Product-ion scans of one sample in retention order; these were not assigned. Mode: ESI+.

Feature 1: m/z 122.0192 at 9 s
'55.9349','2'; '62.9295','7'; '71.9296','1'; '72.9374','13'; '78.9973','2'; '80.9302','1'; '80.9451','1'; '88.0233','1'; '90.9478','9'; '95.0492','1'; '97.0077','24'; '99.0032','4'; '99.9479','1'; '104.0085','1'; '108.9582','3'; '113.9636','2'; '116.9660','7'; '122.0193','100'

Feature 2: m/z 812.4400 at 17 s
'80.9480','97'; '82.9451','42'; '96.9218','100'; '98.9190','34'; '112.8957','45'; '114.8930','10'; '138.9067','7'; '196.8656','8'; '198.8620','37'; '208.8909','22'; '244.8721','9'; '254.8231','10'; '256.8205','36'; '258.8182','22'; '272.7932','7'; '274.7948','7'; '304.8266','8'; '316.7786','6'

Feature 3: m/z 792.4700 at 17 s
'80.9481','100'; '82.9450','31'; '96.9220','15'; '138.9068','10'; '140.9036','8'; '196.8654','23'; '198.8622','32'; '200.8592','7'; '206.8942','7'; '254.8241','29'; '256.8207','48'; '258.8178','23'; '314.7794','8'; '316.7758','6'; '372.7378','10'; '374.7362','7'; '432.6952','8'; '490.6533','6'

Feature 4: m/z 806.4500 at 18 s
'80.9480','78'; '82.9450','30'; '96.9218','100'; '98.9192','38'; '164.9306','6'; '196.8655','14'; '198.8621','20'; '206.8940','7'; '244.8701','27'; '246.8681','7'; '254.8243','19'; '256.8206','8'; '258.8176','17'; '272.7923','9'; '302.8291','37'; '304.8261','22'; '360.7880','7'; '478.6996','6'

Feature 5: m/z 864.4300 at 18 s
'65.9561','4'; '80.9481','27'; '82.9456','6'; '96.9219','8'; '108.1364','5'; '150.1742','5'; '164.9305','8'; '244.8702','46'; '258.8177','6'; '280.8479','6'; '302.8291','100'; '304.8244','32'; '320.8003','6'; '360.7863','23'; '362.7848','12'; '402.2404','6'; '478.7043','11'

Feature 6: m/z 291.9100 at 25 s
'80.9480','6'; '82.9452','2'; '164.9301','22'; '170.9134','2'; '188.9246','7'; '250.8805','18'; '268.8908','100'; '286.9018','6'

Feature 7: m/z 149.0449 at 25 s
'73.0471','8'; '75.0265','4'; '90.9033','100'; '91.0574','22'; '93.0368','15'; '107.9504','5'; '108.9138','14'; '121.0285','6'; '125.9613','7'; '126.9245','11'; '130.9663','5'; '131.9298','40'; '149.0449','66'

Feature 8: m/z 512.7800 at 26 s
'85.0515','4'; '98.0667','5'; '175.8817','4'; '270.9197','5'; '300.9884','5'; '316.8263','49'; '334.8391','8'; '396.7928','100'; '414.8021','26'

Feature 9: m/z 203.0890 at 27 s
'105.0317','3'; '132.0089','3'; '134.9594','2'; '156.8162','3'; '171.0628','62'; '178.9691','3'; '181.0105','19'; '184.9114','3'; '184.9560','3'; '197.9166','3'; '198.9737','3'; '203.0890','100'

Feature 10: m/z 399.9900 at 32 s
'120.0809','6'; '136.9319','4'; '154.9417','8'; '166.0860','4'; '172.9523','25'; '190.9622','9'; '222.0441','9'; '256.9888','8'; '274.9988','5'; '302.0098','100'; '303.0135','4'; '320.0199','12'

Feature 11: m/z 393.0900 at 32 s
'79.9557','2'; '182.0026','27'; '185.0027','8'; '200.0132','26'; '201.0156','2'; '209.9978','3'; '228.0083','100'; '229.0124','2'; '246.0190','59'; '247.0228','2'; '294.8433','9'; '312.8521','2'

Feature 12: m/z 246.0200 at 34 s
'182.0026','65'; '185.0024','9'; '200.0130','73'; '200.9944','6'; '208.8840','7'; '226.8941','10'; '228.0081','100'; '229.0124','6'; '246.0184','73'

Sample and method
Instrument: Q Exactive
Method: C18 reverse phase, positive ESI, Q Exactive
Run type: standard
Material: cholic acid conjugated with Phe
Title: ONR Primary Bile acids
Accession: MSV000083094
